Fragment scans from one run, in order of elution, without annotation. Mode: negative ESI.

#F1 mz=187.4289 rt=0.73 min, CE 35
++++ [over 50%]: [118.942; 158.934]
+++ [20 to 50%]: [125.097]
++ [5 to 20%]: [131.915]

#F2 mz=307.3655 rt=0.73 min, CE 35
++++ [over 50%]: [260.882]
+++ [20 to 50%]: [78.959; 238.877]
++ [5 to 20%]: [96.960; 145.098; 238.901; 239.879; 256.899]
+ [up to 5%]: [96.969; 154.906; 170.883; 178.897]

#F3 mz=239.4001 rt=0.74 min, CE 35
++++ [over 50%]: [78.959; 96.960]
++ [5 to 20%]: [74.007; 94.925; 96.922; 96.969; 120.012; 178.897]
+ [up to 5%]: [102.956; 124.007; 154.906; 154.916; 154.928; 164.944; 168.078; 170.883; 178.906; 220.889]

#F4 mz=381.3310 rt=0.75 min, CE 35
++++ [over 50%]: [260.873]
+++ [20 to 50%]: [260.884; 362.824]
++ [5 to 20%]: [92.928; 94.925; 96.922; 96.960; 176.900; 236.856; 238.877; 238.889; 256.898; 262.868; 296.858; 312.820]
+ [up to 5%]: [102.957; 298.853; 320.833]

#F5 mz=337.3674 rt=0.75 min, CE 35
++++ [over 50%]: [96.960]
+++ [20 to 50%]: [78.959; 96.969; 198.917; 260.870]
++ [5 to 20%]: [92.928; 94.925; 96.922; 216.908; 216.917; 216.930; 282.856; 300.845; 300.866; 318.853]
+ [up to 5%]: [156.925; 180.907; 272.839]

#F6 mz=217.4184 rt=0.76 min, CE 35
++++ [over 50%]: [96.960; 96.969]
+++ [20 to 50%]: [78.959]
++ [5 to 20%]: [96.922; 148.950; 181.071; 198.917]
+ [up to 5%]: [59.014; 89.006; 89.024; 101.024; 104.960]

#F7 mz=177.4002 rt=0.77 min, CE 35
++++ [over 50%]: [134.061]
+++ [20 to 50%]: [87.008]
++ [5 to 20%]: [78.959]
+ [up to 5%]: [56.014; 59.014; 71.014; 75.009; 85.029; 92.928; 119.035; 129.019; 132.045; 158.925]

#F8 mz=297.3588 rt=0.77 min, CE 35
++++ [over 50%]: [78.959; 94.925; 260.884]
+++ [20 to 50%]: [92.928; 96.922; 176.900; 238.900]
++ [5 to 20%]: [96.960; 96.969; 102.956; 119.947; 136.917; 154.916; 154.928; 178.897; 236.853; 238.851; 239.114]

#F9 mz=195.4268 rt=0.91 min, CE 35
++++ [over 50%]: [96.960]
++ [5 to 20%]: [115.003]
+ [up to 5%]: [59.014; 80.965; 124.007; 152.002]

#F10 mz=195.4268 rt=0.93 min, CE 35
++++ [over 50%]: [96.960]
++ [5 to 20%]: [115.003; 124.007; 152.002]
+ [up to 5%]: [59.014; 75.008; 80.965]

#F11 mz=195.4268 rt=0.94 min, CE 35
++++ [over 50%]: [96.960]
++ [5 to 20%]: [124.007; 152.002]
+ [up to 5%]: [115.003]

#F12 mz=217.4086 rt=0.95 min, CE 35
++++ [over 50%]: [96.960]
++ [5 to 20%]: [119.035]

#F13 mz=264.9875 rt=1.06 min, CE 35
++++ [over 50%]: [96.960]

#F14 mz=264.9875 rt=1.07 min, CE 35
++++ [over 50%]: [96.960]

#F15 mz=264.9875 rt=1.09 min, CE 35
++++ [over 50%]: [96.960]

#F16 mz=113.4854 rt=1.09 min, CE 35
++++ [over 50%]: [68.996]

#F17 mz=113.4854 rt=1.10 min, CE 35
++++ [over 50%]: [68.996]

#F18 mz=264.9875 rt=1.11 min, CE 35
++++ [over 50%]: [96.960]
+ [up to 5%]: [167.020]

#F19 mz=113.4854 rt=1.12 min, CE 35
++++ [over 50%]: [68.996]

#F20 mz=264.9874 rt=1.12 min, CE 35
++++ [over 50%]: [96.960]
+ [up to 5%]: [167.020]

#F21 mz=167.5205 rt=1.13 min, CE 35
++++ [over 50%]: [124.015]
++ [5 to 20%]: [41.999; 96.020]
+ [up to 5%]: [59.964; 65.963; 69.009; 78.991; 81.006; 124.985; 125.018; 159.138; 159.174]

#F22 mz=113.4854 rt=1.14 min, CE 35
++++ [over 50%]: [68.996]

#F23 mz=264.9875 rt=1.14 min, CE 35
++++ [over 50%]: [96.960]
+ [up to 5%]: [111.008; 167.020]

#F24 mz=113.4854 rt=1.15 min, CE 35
++++ [over 50%]: [68.996]

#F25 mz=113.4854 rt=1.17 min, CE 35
++++ [over 50%]: [68.996]

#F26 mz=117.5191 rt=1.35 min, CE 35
++++ [over 50%]: [73.029]
++ [5 to 20%]: [99.008]
+ [up to 5%]: [74.025; 74.033]

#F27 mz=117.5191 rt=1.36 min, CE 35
++++ [over 50%]: [73.029]
++ [5 to 20%]: [99.008]
+ [up to 5%]: [74.025; 74.033]

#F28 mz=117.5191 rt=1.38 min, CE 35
++++ [over 50%]: [73.029]
++ [5 to 20%]: [99.008]
+ [up to 5%]: [74.025; 74.033]

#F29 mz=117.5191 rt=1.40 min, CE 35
++++ [over 50%]: [73.029]
++ [5 to 20%]: [99.008]
+ [up to 5%]: [74.033]

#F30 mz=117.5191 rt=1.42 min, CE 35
++++ [over 50%]: [73.029]
++ [5 to 20%]: [99.008]
+ [up to 5%]: [74.033]

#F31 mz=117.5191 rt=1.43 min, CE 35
++++ [over 50%]: [73.029]
+ [up to 5%]: [74.033; 99.008]

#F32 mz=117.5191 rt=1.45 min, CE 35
++++ [over 50%]: [73.029]
+ [up to 5%]: [74.033; 99.008]

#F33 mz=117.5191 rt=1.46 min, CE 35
++++ [over 50%]: [73.029]
+ [up to 5%]: [74.033]

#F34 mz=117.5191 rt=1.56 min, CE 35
++++ [over 50%]: [73.029]
+ [up to 5%]: [74.033]

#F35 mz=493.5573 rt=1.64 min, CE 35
++++ [over 50%]: [232.028]
++ [5 to 20%]: [152.071; 233.031; 260.022]

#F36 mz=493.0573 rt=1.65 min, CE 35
++++ [over 50%]: [232.028]
++ [5 to 20%]: [152.071; 233.031; 260.023]

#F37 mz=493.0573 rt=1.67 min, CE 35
++++ [over 50%]: [232.028]
++ [5 to 20%]: [152.071; 233.031; 260.022]

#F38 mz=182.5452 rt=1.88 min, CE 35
++++ [over 50%]: [138.056]
++ [5 to 20%]: [108.045; 139.059]

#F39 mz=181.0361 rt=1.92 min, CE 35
++++ [over 50%]: [138.056]
++ [5 to 20%]: [108.045]
+ [up to 5%]: [181.036]

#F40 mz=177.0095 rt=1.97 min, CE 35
++++ [over 50%]: [134.061]
+++ [20 to 50%]: [47.967]
++ [5 to 20%]: [63.962; 99.986; 115.009; 116.017]
+ [up to 5%]: [56.014; 57.035; 59.014; 72.999; 73.983; 75.009; 77.039; 86.061; 99.009; 117.973; 129.019; 159.083]

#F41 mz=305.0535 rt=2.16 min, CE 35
++++ [over 50%]: [137.035]
++ [5 to 20%]: [138.039; 226.393]
+ [up to 5%]: [226.378]

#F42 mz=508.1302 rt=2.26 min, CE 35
++++ [over 50%]: [181.036]
+ [up to 5%]: [138.030; 182.040]

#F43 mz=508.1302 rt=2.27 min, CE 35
++++ [over 50%]: [181.036]
+ [up to 5%]: [138.030; 182.040]

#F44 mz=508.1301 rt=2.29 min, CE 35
++++ [over 50%]: [181.036]
+ [up to 5%]: [138.030; 182.040]

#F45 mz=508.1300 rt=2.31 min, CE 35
++++ [over 50%]: [181.036]
++ [5 to 20%]: [182.040]
+ [up to 5%]: [138.031]

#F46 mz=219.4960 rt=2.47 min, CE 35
++++ [over 50%]: [139.040]
+++ [20 to 50%]: [79.957; 80.965; 124.016]
++ [5 to 20%]: [140.043]
+ [up to 5%]: [84.045; 89.006; 91.002; 91.022; 203.973]

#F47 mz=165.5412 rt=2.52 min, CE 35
++++ [over 50%]: [122.036; 150.018]
++ [5 to 20%]: [41.998; 140.046]

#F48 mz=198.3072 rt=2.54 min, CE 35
++++ [over 50%]: [162.839]
+++ [20 to 50%]: [160.842]
+ [up to 5%]: [74.025; 155.107]

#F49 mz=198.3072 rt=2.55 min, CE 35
++++ [over 50%]: [162.839]
+++ [20 to 50%]: [160.842]
+ [up to 5%]: [74.025; 163.839]

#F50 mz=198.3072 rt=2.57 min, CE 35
++++ [over 50%]: [162.839]
+++ [20 to 50%]: [160.842]
+ [up to 5%]: [110.061; 155.107; 163.839]

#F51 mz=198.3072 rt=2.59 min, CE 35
++++ [over 50%]: [162.839]
+++ [20 to 50%]: [160.842]
+ [up to 5%]: [74.025; 163.839]

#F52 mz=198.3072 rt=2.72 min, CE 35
++++ [over 50%]: [162.839]
+++ [20 to 50%]: [160.842]
+ [up to 5%]: [74.024; 155.107; 163.839]

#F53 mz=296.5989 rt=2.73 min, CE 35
++++ [over 50%]: [164.057]
+ [up to 5%]: [165.061]

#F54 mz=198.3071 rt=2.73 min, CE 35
++++ [over 50%]: [162.839]
+++ [20 to 50%]: [160.842]
+ [up to 5%]: [155.107; 163.839]

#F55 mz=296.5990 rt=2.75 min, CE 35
++++ [over 50%]: [164.057]
++ [5 to 20%]: [165.061]

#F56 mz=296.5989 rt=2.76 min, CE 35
++++ [over 50%]: [164.057]
+ [up to 5%]: [165.061]

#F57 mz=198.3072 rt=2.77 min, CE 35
++++ [over 50%]: [162.839]
+++ [20 to 50%]: [160.842]
+ [up to 5%]: [74.024; 137.097; 155.107; 163.839]

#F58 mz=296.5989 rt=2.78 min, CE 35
++++ [over 50%]: [164.057]
+ [up to 5%]: [165.061]

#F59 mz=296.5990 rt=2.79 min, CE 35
++++ [over 50%]: [164.057]
+ [up to 5%]: [165.061]

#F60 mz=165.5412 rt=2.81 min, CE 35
++++ [over 50%]: [108.020]
+++ [20 to 50%]: [124.040]
++ [5 to 20%]: [126.030]

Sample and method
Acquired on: Thermo Orbitrap Exploris 480
Sample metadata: run type: pooled QC; chromatography: Reversed phase; ACQUITY UPLC HSS C18 (100 x 2.1mm,1.8um); material: Urine
Dataset: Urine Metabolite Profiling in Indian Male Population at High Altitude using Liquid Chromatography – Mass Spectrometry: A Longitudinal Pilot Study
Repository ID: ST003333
